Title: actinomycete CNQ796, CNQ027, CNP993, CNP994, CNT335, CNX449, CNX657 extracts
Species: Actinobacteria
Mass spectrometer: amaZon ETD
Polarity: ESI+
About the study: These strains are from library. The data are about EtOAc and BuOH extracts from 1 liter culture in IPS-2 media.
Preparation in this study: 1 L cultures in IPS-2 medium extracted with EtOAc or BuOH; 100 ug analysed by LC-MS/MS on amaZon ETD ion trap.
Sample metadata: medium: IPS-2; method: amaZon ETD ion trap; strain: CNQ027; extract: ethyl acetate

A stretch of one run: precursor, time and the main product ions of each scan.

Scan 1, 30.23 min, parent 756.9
619.6  77
619.8  9
620.6  32
621.6  5
671.6  100
672.5  46
686.5  10
687.5  31
688.5  15
689.5  6
721.6  4
722.5  12
728.2  4
737.6  5
739.5  15
744.4  4
754.9  8

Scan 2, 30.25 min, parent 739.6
671.6  100
671.8  10
672.5  39
672.8  5
737.5  8

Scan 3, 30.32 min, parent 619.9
327.3  66
328.3  26
335.3  13
337.1  9
349.3  100
350.3  45
409.4  14
413.2  9
449.0  15
507.4  12
527.3  9
545.4  9
549.4  11
550.6  12
553.6  23
570.6  12
573.1  10
583.5  13
600.5  11
601.6  12
610.6  11
617.4  12

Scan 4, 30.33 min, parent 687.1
619.6  100
619.8  12
620.5  39
620.8  5
642.4  39
643.3  8

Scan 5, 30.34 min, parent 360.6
191.3  8
207.2  9
217.0  13
227.2  12
235.1  13
241.0  22
242.2  9
244.0  23
259.0  16
261.0  13
263.2  23
275.2  9
283.2  100
291.1  16
300.0  8
301.0  12
302.1  11
329.3  9
331.3  14
341.3  8
343.1  16
345.3  15

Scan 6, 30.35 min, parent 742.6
520.5  5
647.6  12
672.6  100
672.8  9
673.5  29
674.6  5
683.6  7
684.5  6
688.5  11
704.5  5
706.6  64
707.6  20
724.5  7

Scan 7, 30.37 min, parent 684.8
485.3  10
486.2  5
611.3  4
641.4  100
641.6  7
642.3  43
643.3  11
647.6  8
648.5  5
665.5  5
666.7  8

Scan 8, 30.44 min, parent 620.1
313.5  13
327.4  52
327.5  15
328.4  31
335.1  15
349.3  100
350.3  16
387.0  13
432.3  12
445.3  14
487.3  17
488.0  19
490.4  12
537.5  12
544.4  16
551.9  13
553.5  70
557.8  14
585.4  17
595.6  17
610.1  22
617.5  14

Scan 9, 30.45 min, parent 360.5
207.3  24
222.5  23
231.1  10
243.6  16
249.0  17
259.1  17
262.1  10
263.4  16
273.5  20
283.2  100
292.3  14
299.2  34
303.2  18
313.2  25
314.3  9
316.4  10
321.3  12
332.1  18
339.9  15
341.4  44
342.1  42
343.2  31

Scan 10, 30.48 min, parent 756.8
619.6  100
619.8  9
620.6  36
621.6  14
669.8  9
671.6  90
671.8  20
672.6  52
672.8  9
673.6  6
686.5  9
687.5  26
688.5  13
689.5  8
698.5  7
717.6  5
722.0  5
722.5  13
727.2  6
735.1  7
744.6  5
754.8  10

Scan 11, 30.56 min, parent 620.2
277.3  14
327.4  60
335.1  23
336.3  18
341.2  14
349.3  100
350.3  12
363.4  11
447.4  13
501.0  12
503.4  11
536.5  15
550.7  14
553.5  28
563.5  25
573.5  13
573.9  18
575.4  12
579.3  11
594.8  19
610.4  27
618.4  23

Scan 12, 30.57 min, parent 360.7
137.4  7
199.3  9
207.2  20
216.4  7
227.2  5
239.1  7
248.0  8
249.1  11
257.1  8
259.1  6
261.0  9
273.1  6
283.2  100
291.1  7
295.3  6
301.3  16
323.3  13
331.2  6
333.0  7
341.1  12
344.3  9
360.8  8

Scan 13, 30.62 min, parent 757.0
619.6  100
619.9  5
620.6  33
621.6  7
669.7  5
671.6  64
672.5  41
673.6  6
683.5  5
687.6  11
688.7  9
689.6  5
699.6  5
711.3  7
721.6  5
722.5  9
727.4  7
728.3  6
739.6  8
740.6  5
741.8  5
754.8  9

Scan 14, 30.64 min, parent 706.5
619.6  28
619.8  5
620.6  14
661.6  5
668.5  5
669.5  100
669.8  5
670.5  36
671.5  7
689.6  6
690.1  5

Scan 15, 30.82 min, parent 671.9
327.4  11
331.1  16
361.4  15
413.3  11
534.8  10
536.1  12
584.4  16
601.5  11
602.6  14
603.1  10
604.2  15
605.5  100
609.3  20
627.3  29
642.0  10
643.9  11
645.5  11
646.5  10
653.6  21
662.4  19
669.5  93
670.1  16

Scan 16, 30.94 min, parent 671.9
360.5  11
530.9  10
558.9  11
559.8  14
563.3  10
591.1  11
594.9  14
601.4  10
603.8  10
605.5  82
626.8  17
627.3  21
635.8  14
642.4  16
645.5  10
648.9  13
651.8  27
652.2  11
653.5  10
656.3  12
669.5  100
669.9  24

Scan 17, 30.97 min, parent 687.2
619.6  100
619.8  17
620.6  45
642.4  41
643.3  13

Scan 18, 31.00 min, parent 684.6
485.3  9
569.3  4
611.3  5
641.4  100
641.7  11
642.3  36
643.4  7
647.5  6
666.7  7

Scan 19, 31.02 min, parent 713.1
267.3  8
302.1  7
333.2  8
371.1  9
374.3  10
389.2  7
439.3  7
469.4  8
471.3  9
525.4  100
526.4  34
527.4  40
528.5  8
537.4  46
538.4  10
539.4  21
645.6  22
693.5  28
694.6  18
695.5  19
696.5  8
700.5  8

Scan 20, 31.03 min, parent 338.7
135.5  5
149.5  5
163.5  5
177.4  6
205.4  5
212.4  4
219.4  4
226.4  4
233.4  5
247.3  5
254.4  5
282.4  5
303.4  100
303.7  9
304.4  19
321.4  95
321.7  5
322.4  19
322.5  5

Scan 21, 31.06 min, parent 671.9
335.3  15
360.4  7
415.3  7
555.4  7
577.8  5
591.5  7
594.0  9
601.6  7
603.0  6
604.4  16
605.5  38
626.6  6
637.5  10
648.4  31
649.5  7
651.7  5
652.4  6
659.0  8
659.6  12
661.4  6
669.5  100
670.0  32

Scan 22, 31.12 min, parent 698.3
360.4  100
360.7  8
361.4  12
680.8  5
683.9  5
688.9  4

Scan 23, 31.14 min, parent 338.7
135.5  6
149.5  6
177.4  4
205.3  5
219.4  4
247.3  4
254.4  4
268.3  4
282.4  5
303.4  92
303.7  6
304.4  21
321.4  100
321.7  11
322.3  17

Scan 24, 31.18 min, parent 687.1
619.6  100
619.8  11
620.6  34
642.4  49
643.4  12
667.6  5

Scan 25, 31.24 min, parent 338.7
177.4  5
219.4  6
221.3  4
240.4  5
254.4  7
268.4  5
282.3  6
303.4  91
303.7  7
304.4  18
321.4  100
321.7  8
322.3  17

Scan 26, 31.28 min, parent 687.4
619.6  100
620.5  33
642.4  33
643.3  10

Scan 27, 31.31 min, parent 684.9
485.3  12
569.3  5
611.3  7
641.3  100
642.3  36
643.3  6
666.7  5
667.8  4

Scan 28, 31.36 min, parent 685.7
485.3  6
619.6  49
619.8  5
641.4  100
642.3  32
643.3  8
666.7  7

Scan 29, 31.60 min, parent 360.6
177.4  25
207.0  43
209.0  22
216.9  27
227.0  90
247.1  24
249.9  30
259.1  66
261.0  31
271.3  25
283.2  100
290.7  17
291.9  35
301.3  28
303.4  17
313.9  19
323.3  25
330.8  18
341.3  39
342.2  21
344.3  15
345.0  41

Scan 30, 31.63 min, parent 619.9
284.1  35
313.4  30
327.3  39
335.4  50
336.3  30
341.5  31
349.3  56
363.3  64
503.3  34
515.3  40
536.9  35
545.2  36
548.1  46
552.9  55
553.4  78
554.4  32
573.3  35
575.3  32
601.9  100
603.1  67
605.5  37
617.6  44

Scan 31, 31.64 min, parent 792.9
537.5  40
538.5  14
539.5  9
541.5  13
733.7  74
734.0  10
734.7  94
735.7  60
736.8  9
737.5  7
744.9  9
747.6  10
756.6  24
757.5  8
773.8  8
774.9  8
775.7  9
776.4  7
776.9  7
779.7  17
792.8  100
793.1  12

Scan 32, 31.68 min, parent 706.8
619.6  14
620.6  7
651.9  5
658.8  4
659.5  9
660.7  5
661.5  10
669.5  100
669.8  4
670.6  41
671.5  19
685.9  4
686.7  5
687.6  4
688.7  6
689.7  8
691.4  5
692.2  10
694.8  8
700.3  7

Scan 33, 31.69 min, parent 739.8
671.6  100
671.8  15
672.6  52
737.6  33
737.8  5

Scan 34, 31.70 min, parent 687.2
619.6  100
619.9  7
620.6  44
620.8  5
642.3  51
643.3  9

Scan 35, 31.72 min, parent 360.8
207.6  50
217.1  20
227.0  79
235.3  25
250.0  62
251.1  18
263.2  26
277.1  64
283.2  100
286.3  27
291.2  54
292.9  31
293.9  22
299.2  44
313.0  26
327.1  25
329.1  44
338.5  24
341.1  21
342.2  54
343.1  20
345.2  44

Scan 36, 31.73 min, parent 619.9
267.0  38
313.3  74
327.3  62
335.3  75
341.4  54
349.3  32
363.4  75
503.2  30
553.4  52
557.4  34
563.4  80
573.5  100
573.9  39
574.5  31
583.3  54
589.4  35
598.1  35
600.4  34
600.9  31
602.9  38
608.0  45
617.5  75

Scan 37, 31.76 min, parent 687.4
619.6  100
619.8  13
620.6  45
620.9  4
642.3  49
643.3  13
667.8  4

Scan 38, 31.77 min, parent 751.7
397.3  11
413.3  79
414.3  20
435.1  25
581.3  14
591.3  56
663.3  18
677.0  10
681.7  15
683.3  33
684.4  100
685.4  26
703.5  17
704.8  12
709.3  12
733.8  64
734.8  38
735.8  27
736.3  12
738.5  24
738.9  11
749.6  33

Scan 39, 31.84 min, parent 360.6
217.0  35
228.5  32
231.2  64
245.3  21
247.9  35
249.2  27
250.0  60
255.3  22
263.1  29
264.1  22
266.9  37
276.0  27
276.8  36
283.2  100
291.0  36
292.3  40
300.9  57
318.8  41
324.9  21
341.2  34
343.1  45
345.0  25

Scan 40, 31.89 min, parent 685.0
413.2  4
485.3  13
486.2  5
611.3  5
612.3  5
641.4  100
641.6  8
642.3  39
643.3  9
666.7  5

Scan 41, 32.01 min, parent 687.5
619.6  100
619.9  9
620.6  35
620.8  4
642.3  28
643.3  6

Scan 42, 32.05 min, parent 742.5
629.4  4
647.5  10
668.5  7
672.6  100
673.0  6
673.6  23
674.1  6
683.6  5
684.4  7
685.4  5
686.7  7
688.6  8
697.5  4
704.6  5
705.6  5
706.6  46
706.9  6
707.5  21
721.5  5
724.6  8
727.2  7
727.6  6

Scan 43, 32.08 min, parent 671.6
360.3  7
361.3  7
537.1  8
601.1  8
601.6  8
602.4  16
603.7  13
604.5  8
605.5  11
615.4  8
640.4  8
643.1  10
647.5  13
648.2  12
648.8  14
651.6  17
652.3  8
654.8  13
660.1  10
660.6  11
669.5  100
670.0  21

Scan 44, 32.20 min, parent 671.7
360.4  10
558.0  6
601.4  8
602.5  6
603.1  10
603.6  9
605.5  31
605.9  7
613.4  9
626.3  8
627.4  11
628.4  16
629.4  7
641.3  6
648.5  17
651.9  17
655.9  9
657.4  6
659.7  7
660.7  7
669.5  100
670.0  18

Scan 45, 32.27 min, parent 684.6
413.1  5
485.3  11
569.3  5
611.3  7
641.4  100
641.6  12
642.3  43
643.3  9

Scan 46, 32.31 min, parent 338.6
149.5  7
191.3  4
205.4  5
254.4  4
282.4  4
303.4  84
303.8  4
304.4  20
321.4  100
321.7  6
322.4  15

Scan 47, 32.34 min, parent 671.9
335.3  6
360.4  11
601.5  11
603.1  10
603.7  6
603.9  7
604.5  6
605.5  30
627.6  10
633.4  10
638.7  7
640.5  15
642.8  9
647.7  15
648.3  14
648.9  9
651.8  10
652.0  6
653.6  7
660.0  7
669.5  100
670.0  28

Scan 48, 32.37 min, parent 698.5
360.4  100
361.4  19
678.5  4

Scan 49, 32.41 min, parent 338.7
149.5  4
163.4  5
205.4  5
219.3  4
233.3  5
268.4  5
282.4  6
303.4  83
304.4  20
321.4  100
321.7  4
322.4  18

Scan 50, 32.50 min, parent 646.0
577.5  100
577.8  9
578.5  48
579.5  8
612.0  5

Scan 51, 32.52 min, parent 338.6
135.5  5
149.5  6
177.5  4
219.4  5
233.3  4
240.4  5
254.4  5
268.3  6
282.4  5
303.4  87
304.4  16
321.4  100
322.3  23

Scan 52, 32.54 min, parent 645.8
361.2  5
577.5  100
577.8  11
578.5  33
579.6  7
601.5  4
611.4  6
627.6  5
634.1  4

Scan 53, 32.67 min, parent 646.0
577.5  100
577.8  8
578.5  36
579.5  9
631.6  4

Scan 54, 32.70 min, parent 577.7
239.2  41
313.3  34
321.3  68
335.3  35
439.1  50
439.9  58
441.1  42
450.2  30
451.2  28
505.3  42
508.1  42
508.9  100
509.3  32
511.0  43
511.4  35
519.1  30
529.8  29
562.2  72
564.5  44
564.9  62
566.1  43
571.4  31

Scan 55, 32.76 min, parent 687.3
619.6  100
619.8  7
620.5  48
642.4  31
643.4  5
667.6  7

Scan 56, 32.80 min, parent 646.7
361.3  5
577.5  100
577.8  7
578.5  38
579.6  7
601.5  5

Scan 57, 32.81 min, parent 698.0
360.4  100
361.4  18
662.7  4
680.8  5
683.9  4

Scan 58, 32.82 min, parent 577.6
239.2  77
285.5  34
299.3  54
313.3  37
321.3  100
335.3  63
360.4  45
439.1  29
439.8  82
441.0  58
441.4  37
463.3  30
507.3  54
508.3  35
509.1  69
525.0  36
531.1  47
558.2  45
561.8  43
564.3  68
564.9  91
575.4  44

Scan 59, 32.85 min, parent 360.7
159.0  14
217.0  19
227.1  100
235.3  10
244.0  25
247.1  62
249.1  20
259.1  12
260.9  26
263.3  17
276.0  12
283.2  18
291.1  31
299.4  10
301.4  22
306.3  10
317.4  22
325.6  21
341.4  21
343.1  20
344.3  14
349.8  26

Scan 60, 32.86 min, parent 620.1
313.3  34
335.3  58
363.3  100
487.3  23
493.0  20
505.5  23
506.7  18
550.5  31
551.7  21
553.5  89
563.3  25
573.5  62
574.8  26
575.4  27
579.4  20
582.3  20
598.8  31
601.2  29
602.4  42
603.6  29
607.7  54
617.5  47

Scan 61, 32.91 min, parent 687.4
619.6  100
619.8  15
620.6  34
620.9  5
642.3  31
643.3  7

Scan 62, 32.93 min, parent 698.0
360.3  100
360.6  8
361.3  17
686.1  6
688.3  6

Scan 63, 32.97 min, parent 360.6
178.6  46
227.1  35
244.1  95
248.2  24
249.4  33
259.0  21
261.2  51
273.3  19
283.2  43
285.1  29
291.0  34
292.1  79
293.1  100
297.0  23
298.1  35
303.2  56
325.3  38
339.3  25
341.0  38
342.1  50
350.0  27
353.9  61
